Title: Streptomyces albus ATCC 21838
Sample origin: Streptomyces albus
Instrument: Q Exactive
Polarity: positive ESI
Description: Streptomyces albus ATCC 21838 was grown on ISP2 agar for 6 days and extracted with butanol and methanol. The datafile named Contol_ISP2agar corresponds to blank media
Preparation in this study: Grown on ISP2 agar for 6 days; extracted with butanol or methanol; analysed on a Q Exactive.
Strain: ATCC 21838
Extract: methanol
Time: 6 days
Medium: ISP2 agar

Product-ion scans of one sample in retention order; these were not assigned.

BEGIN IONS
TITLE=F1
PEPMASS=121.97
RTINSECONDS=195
80.9456 97
98.9560 24
116.9664 100
121.9662 5
END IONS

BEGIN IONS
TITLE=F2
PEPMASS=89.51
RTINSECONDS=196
87.0046 100
87.5065 2
END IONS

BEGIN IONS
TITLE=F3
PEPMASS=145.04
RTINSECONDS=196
84.9601 2
85.0289 2
95.0160 1
97.0079 2
103.9559 14
104.0087 3
121.9663 100
122.0194 51
END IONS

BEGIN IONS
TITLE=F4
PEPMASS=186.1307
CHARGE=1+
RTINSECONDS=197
83.0861 2
89.0422 5
93.0371 26
93.0704 2
95.0163 13
96.9955 1
107.0527 9
117.0729 1
121.0682 6
127.0939 11
130.1229 1
135.0836 2
145.1042 37
162.9073 4
163.1147 100
181.1248 4
END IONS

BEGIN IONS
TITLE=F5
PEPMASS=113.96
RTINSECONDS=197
81.9964 4
86.0607 2
90.9482 100
91.0017 5
91.0578 4
96.0811 9
97.0656 3
108.9585 7
113.9639 54
END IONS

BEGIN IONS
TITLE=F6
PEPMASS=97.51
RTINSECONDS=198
86.0071 100
89.0245 4
90.9478 5
95.0546 4
END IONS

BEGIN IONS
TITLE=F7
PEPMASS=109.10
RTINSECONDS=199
81.0341 51
81.0705 36
86.0072 39
107.0857 3
109.1015 100
END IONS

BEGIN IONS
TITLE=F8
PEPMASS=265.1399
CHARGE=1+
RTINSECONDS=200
157.1840 1
165.0626 1
177.0903 10
199.1199 2
230.8309 1
237.0646 3
265.1406 100
END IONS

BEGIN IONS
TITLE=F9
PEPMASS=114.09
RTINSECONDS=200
86.0609 1
90.9482 57
91.0015 2
91.0578 2
96.0811 4
97.0653 1
108.9585 5
114.0916 100
END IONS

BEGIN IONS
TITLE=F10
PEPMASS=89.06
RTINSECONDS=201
87.0045 100
END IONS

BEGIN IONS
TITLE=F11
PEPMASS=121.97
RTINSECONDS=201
80.9456 92
88.0237 3
97.0079 1
98.9559 21
116.9664 100
121.9663 6
END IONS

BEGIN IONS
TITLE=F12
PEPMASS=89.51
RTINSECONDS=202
87.0045 100
87.5062 3
END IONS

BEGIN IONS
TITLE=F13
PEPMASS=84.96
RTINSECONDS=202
84.9114 1
84.9602 100
85.0289 28
85.0515 2
85.0603 1
85.0652 10
END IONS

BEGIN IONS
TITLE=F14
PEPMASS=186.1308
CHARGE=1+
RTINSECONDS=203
81.0006 1
83.0861 3
89.0422 4
93.0371 27
95.0164 11
107.0528 8
121.0682 4
127.0940 11
130.1229 1
135.0835 1
145.1042 33
162.9073 2
163.1148 100
181.1255 3
END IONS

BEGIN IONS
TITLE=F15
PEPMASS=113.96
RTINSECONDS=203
81.9965 2
86.0603 1
90.9482 100
91.0016 8
91.0577 2
96.0813 7
97.0653 1
108.9587 7
113.9639 59
END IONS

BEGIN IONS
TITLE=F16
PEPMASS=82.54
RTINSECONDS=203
80.0350 100
END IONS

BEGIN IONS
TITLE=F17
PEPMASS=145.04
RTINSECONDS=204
84.9602 2
85.0291 1
97.0082 2
103.9559 16
104.0087 3
121.9663 100
122.0194 51
END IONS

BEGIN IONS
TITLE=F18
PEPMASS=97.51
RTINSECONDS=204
86.0072 100
90.9482 11
END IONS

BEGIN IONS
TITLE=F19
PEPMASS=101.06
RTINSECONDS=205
83.0497 100
89.0026 13
98.0075 3
101.0601 53
END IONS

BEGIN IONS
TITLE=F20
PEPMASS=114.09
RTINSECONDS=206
86.0604 1
90.9481 67
91.0015 3
91.0576 1
96.0811 5
97.0651 1
108.9584 5
114.0915 100
END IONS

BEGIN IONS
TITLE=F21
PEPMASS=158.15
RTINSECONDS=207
84.9602 1
88.1125 1
93.9029 1
97.0079 13
102.0918 22
106.9923 39
117.9780 1
125.0025 47
158.1538 100
END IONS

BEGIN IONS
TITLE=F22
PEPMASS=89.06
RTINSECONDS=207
87.0045 100
89.0602 1
END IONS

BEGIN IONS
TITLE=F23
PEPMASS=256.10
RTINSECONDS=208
165.0697 6
180.0801 3
182.0964 70
210.0710 1
210.0912 39
228.1017 100
END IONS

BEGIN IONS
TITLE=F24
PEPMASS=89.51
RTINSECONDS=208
87.0046 100
87.5058 2
END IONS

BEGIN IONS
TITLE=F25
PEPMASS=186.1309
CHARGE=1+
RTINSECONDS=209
83.0861 2
89.0421 3
93.0371 24
95.0163 11
107.0526 10
117.0732 1
121.0682 4
127.0938 13
145.1043 33
162.9071 2
163.1148 100
181.1251 3
END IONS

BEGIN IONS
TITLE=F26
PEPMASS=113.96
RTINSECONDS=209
81.9966 2
86.0607 1
90.9481 100
91.0017 8
91.0578 4
96.0810 6
97.0652 2
108.9581 9
113.9639 56
END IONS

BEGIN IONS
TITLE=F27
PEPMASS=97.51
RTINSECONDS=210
86.0072 100
88.9529 6
89.0492 5
90.9482 11
END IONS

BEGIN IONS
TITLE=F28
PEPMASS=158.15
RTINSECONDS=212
84.9604 1
97.0080 15
102.0918 23
106.9923 50
125.0027 54
131.9415 1
143.0882 1
158.1539 100
END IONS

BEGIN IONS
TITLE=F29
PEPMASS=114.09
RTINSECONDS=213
81.9965 1
84.9605 1
86.0602 1
90.9482 61
91.0016 3
91.0579 3
96.0811 4
97.0652 1
108.9588 4
114.0916 100
END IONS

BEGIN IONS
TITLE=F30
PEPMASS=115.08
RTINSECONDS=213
82.0145 2
90.9482 6
91.9486 5
92.0002 15
97.0289 4
97.0652 100
END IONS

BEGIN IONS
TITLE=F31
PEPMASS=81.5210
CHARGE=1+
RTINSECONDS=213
80.0582 4
81.0176 100
81.0454 6
81.0705 78
82.0207 6
END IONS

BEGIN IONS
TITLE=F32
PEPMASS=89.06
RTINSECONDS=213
86.0069 2
87.0045 100
END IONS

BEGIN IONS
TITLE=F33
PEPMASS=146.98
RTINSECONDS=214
84.9602 7
91.0548 2
105.0702 1
105.9541 17
119.0855 6
123.9645 100
124.0150 11
146.9803 3
END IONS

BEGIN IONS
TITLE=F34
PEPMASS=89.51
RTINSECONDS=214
87.0045 100
87.5063 3
END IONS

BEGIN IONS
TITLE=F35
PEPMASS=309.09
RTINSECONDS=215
146.0811 2
178.1227 1
206.0843 1
263.0812 100
281.0916 86
309.0865 80
END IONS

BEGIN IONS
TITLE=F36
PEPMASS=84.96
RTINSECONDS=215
84.9602 100
85.0289 21
85.0514 3
85.0655 7
END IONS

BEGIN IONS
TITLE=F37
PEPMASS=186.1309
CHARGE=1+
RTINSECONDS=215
81.0008 2
83.0861 3
89.0422 4
93.0371 24
95.0163 10
107.0526 10
117.0731 2
121.0679 4
127.0939 11
135.0838 2
145.1042 32
163.1147 100
181.1251 4
186.1308 2
END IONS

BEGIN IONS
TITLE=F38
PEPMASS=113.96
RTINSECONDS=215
86.0605 2
90.9482 100
91.0015 2
91.0579 2
96.0811 8
97.0650 2
108.9586 9
113.9639 55
END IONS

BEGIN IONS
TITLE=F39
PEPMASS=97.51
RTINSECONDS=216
81.1138 6
86.0071 100
88.9528 9
90.9483 10
95.0119 7
END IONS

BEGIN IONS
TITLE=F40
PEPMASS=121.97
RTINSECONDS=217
80.9456 93
88.0237 10
94.0655 2
94.0735 2
97.0078 1
98.9559 28
103.9560 2
107.0499 1
116.9663 100
121.9662 13
END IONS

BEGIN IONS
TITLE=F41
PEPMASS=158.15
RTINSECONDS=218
81.8704 1
84.9602 1
97.0081 12
102.0918 28
106.9923 35
125.0026 40
144.9346 1
158.1539 100
END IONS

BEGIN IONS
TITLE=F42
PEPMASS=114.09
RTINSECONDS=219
81.9966 1
86.0603 1
90.9482 58
91.0016 6
91.0578 1
96.0812 5
97.0651 2
108.9586 4
114.0916 100
END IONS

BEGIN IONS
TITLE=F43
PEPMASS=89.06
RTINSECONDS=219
87.0045 100
END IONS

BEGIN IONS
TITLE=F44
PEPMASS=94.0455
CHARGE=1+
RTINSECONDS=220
80.0350 31
80.9459 3
82.0143 100
83.0147 3
94.0421 3
END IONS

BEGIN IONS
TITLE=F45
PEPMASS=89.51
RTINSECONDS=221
87.0045 100
87.5063 3
END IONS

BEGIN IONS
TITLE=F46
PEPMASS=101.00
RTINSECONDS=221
83.0497 100
85.9658 2
87.0025 2
89.0025 17
98.0075 8
END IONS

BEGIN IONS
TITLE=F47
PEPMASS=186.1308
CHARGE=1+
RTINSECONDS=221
81.0008 1
83.0861 2
89.0421 4
93.0371 24
95.0163 11
103.0578 1
107.0526 9
117.0732 2
121.0680 4
127.0938 13
135.0834 2
145.1042 34
162.9072 1
163.1147 100
181.1252 3
END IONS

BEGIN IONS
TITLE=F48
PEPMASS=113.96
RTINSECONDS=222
81.9963 4
83.0855 1
86.0606 2
90.9482 100
91.0015 9
91.0578 4
96.0538 1
96.0812 6
97.0651 2
108.9586 8
113.9639 58
END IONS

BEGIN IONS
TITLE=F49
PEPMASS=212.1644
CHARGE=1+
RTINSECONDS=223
81.0705 11
83.0861 35
91.0545 31
93.0703 30
97.0656 7
107.0857 24
109.1018 7
111.0808 10
114.0914 13
121.1015 12
126.0564 7
149.1328 95
166.1590 100
167.1431 28
184.1696 7
194.1540 14
212.1640 81
END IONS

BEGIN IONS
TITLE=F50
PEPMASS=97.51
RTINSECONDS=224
86.0073 100
88.9528 12
END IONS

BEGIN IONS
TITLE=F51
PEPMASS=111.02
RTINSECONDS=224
83.0499 4
87.0046 16
88.0047 100
91.0548 2
93.0703 6
94.0047 1
97.0099 29
98.9617 1
106.0051 1
END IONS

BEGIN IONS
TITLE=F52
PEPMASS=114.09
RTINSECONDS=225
90.9482 63
91.0015 3
91.0579 1
96.0814 4
97.0652 1
108.9585 4
114.0916 100
END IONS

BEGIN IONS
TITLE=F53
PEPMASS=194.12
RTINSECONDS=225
82.9337 2
118.9544 2
120.0624 1
134.0958 1
135.0441 35
141.9704 26
142.9785 2
145.0396 1
147.9574 2
152.9633 2
156.9574 2
170.9730 40
194.1175 100
END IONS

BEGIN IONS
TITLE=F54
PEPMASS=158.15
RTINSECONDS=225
84.9601 1
97.0079 14
102.0147 1
102.0917 27
106.9922 35
125.0026 40
158.1538 100
END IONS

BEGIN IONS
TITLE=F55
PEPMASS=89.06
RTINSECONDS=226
86.0069 2
87.0046 100
END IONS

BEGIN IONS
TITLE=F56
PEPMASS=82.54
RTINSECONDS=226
80.0350 100
82.5376 11
END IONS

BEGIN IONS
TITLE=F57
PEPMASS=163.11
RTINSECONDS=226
80.9455 18
84.9602 2
98.9559 5
116.9663 18
117.0701 1
139.9821 100
145.0647 3
163.1125 3
END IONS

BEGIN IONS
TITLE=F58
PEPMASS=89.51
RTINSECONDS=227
87.0046 100
87.5061 4
END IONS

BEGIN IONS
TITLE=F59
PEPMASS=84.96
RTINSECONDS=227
84.9602 100
85.0289 20
85.0515 4
85.0652 7
END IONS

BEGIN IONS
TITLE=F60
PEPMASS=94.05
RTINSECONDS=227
80.0349 30
82.0143 100
83.0151 3
END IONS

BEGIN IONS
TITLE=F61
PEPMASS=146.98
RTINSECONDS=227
84.9603 5
91.0548 2
105.0704 1
105.9541 14
119.0856 3
123.9645 100
124.0151 11
129.0703 1
133.9602 1
146.9802 2
END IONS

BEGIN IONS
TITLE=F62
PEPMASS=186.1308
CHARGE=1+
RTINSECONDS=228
81.0008 2
83.0862 3
89.0421 3
93.0371 27
95.0163 12
107.0526 9
117.0731 2
121.0682 4
127.0938 13
130.1232 1
135.0840 1
145.1043 33
163.1147 100
181.1252 3
END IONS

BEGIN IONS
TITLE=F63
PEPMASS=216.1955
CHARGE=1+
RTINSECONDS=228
81.0705 22
83.0861 39
93.0704 13
95.0860 16
97.0653 29
97.1016 29
107.0858 22
109.1014 6
111.0808 13
114.0918 6
121.1013 23
125.0964 15
135.1169 10
139.1119 4
163.1480 100
181.1588 38
192.9481 4
198.1850 15
END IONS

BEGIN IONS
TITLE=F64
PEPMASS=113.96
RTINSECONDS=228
81.9962 2
86.0606 1
90.9482 100
91.0015 8
91.0577 4
96.0812 8
97.0653 4
108.9587 8
113.9639 53
END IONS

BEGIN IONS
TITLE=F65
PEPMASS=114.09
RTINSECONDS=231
82.0138 1
83.0862 1
86.0603 1
90.9482 59
91.0014 3
91.0574 1
96.0810 4
97.0654 1
108.9585 4
114.0916 100
END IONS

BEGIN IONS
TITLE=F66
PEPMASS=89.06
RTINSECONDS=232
87.0045 100
END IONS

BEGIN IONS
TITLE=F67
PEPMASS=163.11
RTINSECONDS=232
80.9456 17
84.9603 3
98.9559 6
116.9663 20
117.0698 2
139.9821 100
145.0647 3
163.1122 3
END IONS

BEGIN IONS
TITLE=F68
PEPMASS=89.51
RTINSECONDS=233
87.0045 100
87.5061 3
END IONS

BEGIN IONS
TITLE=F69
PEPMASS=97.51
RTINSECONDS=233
86.0070 100
90.9483 5
END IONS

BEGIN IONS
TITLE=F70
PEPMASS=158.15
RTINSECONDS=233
84.9601 1
97.0079 9
102.0917 28
106.9923 28
125.0026 35
158.1539 100
END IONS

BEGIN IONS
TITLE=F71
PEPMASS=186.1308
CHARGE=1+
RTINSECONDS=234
81.0008 2
83.0861 2
89.0422 4
93.0370 24
95.0163 11
107.0525 10
117.0731 2
121.0680 5
127.0938 14
135.0834 2
145.1042 32
163.1148 100
181.1253 3
186.1310 1
END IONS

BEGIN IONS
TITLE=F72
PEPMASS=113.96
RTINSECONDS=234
81.9964 2
86.0605 2
90.9482 100
91.0015 13
91.0578 2
96.0814 10
97.0651 2
108.9588 8
113.9639 58
END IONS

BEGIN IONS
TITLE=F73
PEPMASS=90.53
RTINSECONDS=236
84.9463 8
87.0045 6
88.0048 100
88.0234 35
END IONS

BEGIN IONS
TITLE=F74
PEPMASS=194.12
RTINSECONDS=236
82.9338 5
100.8828 1
107.0498 1
118.9546 2
135.0440 35
141.9704 22
142.9786 2
149.8060 1
152.9626 2
156.9574 2
170.9730 32
194.1175 100
END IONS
